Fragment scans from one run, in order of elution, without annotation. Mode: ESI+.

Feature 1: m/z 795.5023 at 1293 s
97.0283|18
491.2601|23
493.2758|15
795.5008|1000

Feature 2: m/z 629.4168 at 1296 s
305.2123|41
325.2140|75
327.1929|43
629.4170|1000

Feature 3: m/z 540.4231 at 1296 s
539.4631|43
540.4229|1000

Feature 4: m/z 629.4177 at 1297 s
124.0867|41
305.2102|44
325.2133|57
327.1926|53
629.4162|1000

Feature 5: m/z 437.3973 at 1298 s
137.0581|51
435.3802|42
437.3958|1000

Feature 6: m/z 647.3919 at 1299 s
579.4011|70
580.4065|36
647.3914|1000

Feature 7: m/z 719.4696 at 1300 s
469.2761|34
491.2608|65
719.4697|1000

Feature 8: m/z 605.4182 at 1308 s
265.9625|61
603.4585|69
603.4966|68
605.4179|1000

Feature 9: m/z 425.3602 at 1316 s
423.3441|167
425.3602|1000

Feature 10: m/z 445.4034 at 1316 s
138.0919|54
443.3348|403
443.3865|245
445.4011|1000

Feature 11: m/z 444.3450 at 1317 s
138.0913|91
168.1391|41
444.3448|1000

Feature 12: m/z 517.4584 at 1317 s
459.4178|137
463.2825|260
515.4431|390
517.4587|1000

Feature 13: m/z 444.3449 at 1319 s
110.0967|37
138.0916|78
168.1389|29
444.3444|1000

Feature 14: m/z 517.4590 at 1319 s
459.4180|162
460.4203|62
463.2814|358
464.2834|74
515.4429|443
517.4583|1000

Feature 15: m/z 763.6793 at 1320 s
393.3342|1000
394.3379|249
395.3427|38
761.5751|70

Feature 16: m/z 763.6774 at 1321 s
393.3342|1000
394.3383|238
395.3409|55
631.4332|91
761.5743|238

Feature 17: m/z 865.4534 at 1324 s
181.0263|55
797.4440|31
797.5157|35
865.4542|1000

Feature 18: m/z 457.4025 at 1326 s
455.3805|60
457.4016|1000

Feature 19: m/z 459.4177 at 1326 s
457.3502|86
457.4023|176
459.4176|1000

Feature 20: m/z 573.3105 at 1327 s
515.4442|11
571.4711|38
573.3112|1000

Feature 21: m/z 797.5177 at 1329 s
85.0283|24
495.2934|58
797.5174|1000

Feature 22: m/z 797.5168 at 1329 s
73.0289|15
97.0287|21
495.2933|51
496.2959|15
543.2928|17
797.5172|1000

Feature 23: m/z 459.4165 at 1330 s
160.0495|107
457.3510|71
457.4016|140
459.4172|1000

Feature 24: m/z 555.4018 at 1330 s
553.4769|34
555.4017|1000

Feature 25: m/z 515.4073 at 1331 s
193.1202|1000
194.1237|112
237.1104|320
238.1146|37
513.4276|60
515.4075|45

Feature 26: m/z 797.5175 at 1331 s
797.4450|42
797.5170|1000

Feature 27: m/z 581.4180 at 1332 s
193.1202|41
581.4177|1000

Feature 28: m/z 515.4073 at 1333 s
193.1203|1000
194.1240|96
237.1102|293
238.1135|31
515.4069|38

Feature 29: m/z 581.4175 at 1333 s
193.1194|38
271.1680|37
311.2583|26
327.1938|36
581.4185|1000

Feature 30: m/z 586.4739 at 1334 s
585.4702|1000
586.4739|378

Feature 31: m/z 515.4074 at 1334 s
193.1204|1000
194.1237|104
237.1103|309
238.1136|41
515.4078|34

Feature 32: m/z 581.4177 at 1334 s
133.0861|43
271.1668|54
581.4178|1000

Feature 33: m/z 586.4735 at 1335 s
389.2086|105
586.4750|1000

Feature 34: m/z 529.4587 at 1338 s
293.1262|54
527.4431|160
529.4589|1000

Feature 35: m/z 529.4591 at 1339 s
293.1259|44
527.4448|95
529.4587|1000

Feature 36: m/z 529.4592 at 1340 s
275.1153|13
293.1269|76
527.4421|79
529.4594|1000

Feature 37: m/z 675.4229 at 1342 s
265.9620|32
673.5384|29
673.5744|27
675.4236|1000

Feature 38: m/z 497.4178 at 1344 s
90.9767|28
158.9648|26
226.9523|107
495.4399|23
497.4187|1000

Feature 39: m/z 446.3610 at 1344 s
140.1075|168
165.0915|73
444.3371|48
446.3605|1000

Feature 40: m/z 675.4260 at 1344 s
607.4326|86
673.5364|57
673.5709|51
675.4305|1000

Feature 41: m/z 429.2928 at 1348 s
90.9769|184
149.0956|56
158.9641|123
163.1109|42
165.0910|250
205.1219|50
226.9513|467
324.2453|341
325.2506|76
393.3161|1000
394.3200|279
395.3143|53
429.2928|238

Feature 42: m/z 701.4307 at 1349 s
90.9766|77
226.9512|219
362.9256|77
629.3358|43
633.4474|218
634.4508|113
701.4295|1000

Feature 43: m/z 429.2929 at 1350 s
90.9765|222
158.9645|293
165.0907|92
226.9517|356
323.2393|44
324.2462|608
325.2526|135
393.3165|1000
394.3206|261
395.3174|52

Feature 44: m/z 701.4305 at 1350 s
90.9770|85
226.9518|246
362.9265|113
629.3366|65
633.4491|221
634.4531|111
701.4293|1000

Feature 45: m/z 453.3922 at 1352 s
69.0698|18
105.0468|13
303.2722|82
407.3117|15
451.3751|19
451.4135|117
453.3919|1000

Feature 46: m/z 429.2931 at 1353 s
90.9769|63
158.9642|94
226.9523|109
323.2374|38
324.2463|527
325.2502|138
326.2515|25
393.3168|1000
394.3199|240
395.3157|44

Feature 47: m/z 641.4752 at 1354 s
641.4749|1000
641.5514|23

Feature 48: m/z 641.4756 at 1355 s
641.4745|1000

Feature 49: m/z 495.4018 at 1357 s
90.9773|44
226.9523|140
495.4014|1000

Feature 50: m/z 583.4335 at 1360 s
583.4327|1000
583.5006|50

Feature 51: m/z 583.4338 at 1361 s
273.1830|34
329.2083|34
581.4766|49
583.4335|1000

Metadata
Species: Pseudo-nitzschia multistriata
Acquired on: Bruker Daltonics maXis series
Preparation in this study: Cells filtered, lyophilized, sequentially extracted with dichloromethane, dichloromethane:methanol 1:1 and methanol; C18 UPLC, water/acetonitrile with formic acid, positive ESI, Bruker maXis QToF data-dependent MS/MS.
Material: cell pellet endo-metabolites
Medium: artificial sea water
Title: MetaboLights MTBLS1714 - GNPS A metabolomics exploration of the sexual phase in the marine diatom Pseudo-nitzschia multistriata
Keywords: GNPS Metabolomics MetaboLights
Repository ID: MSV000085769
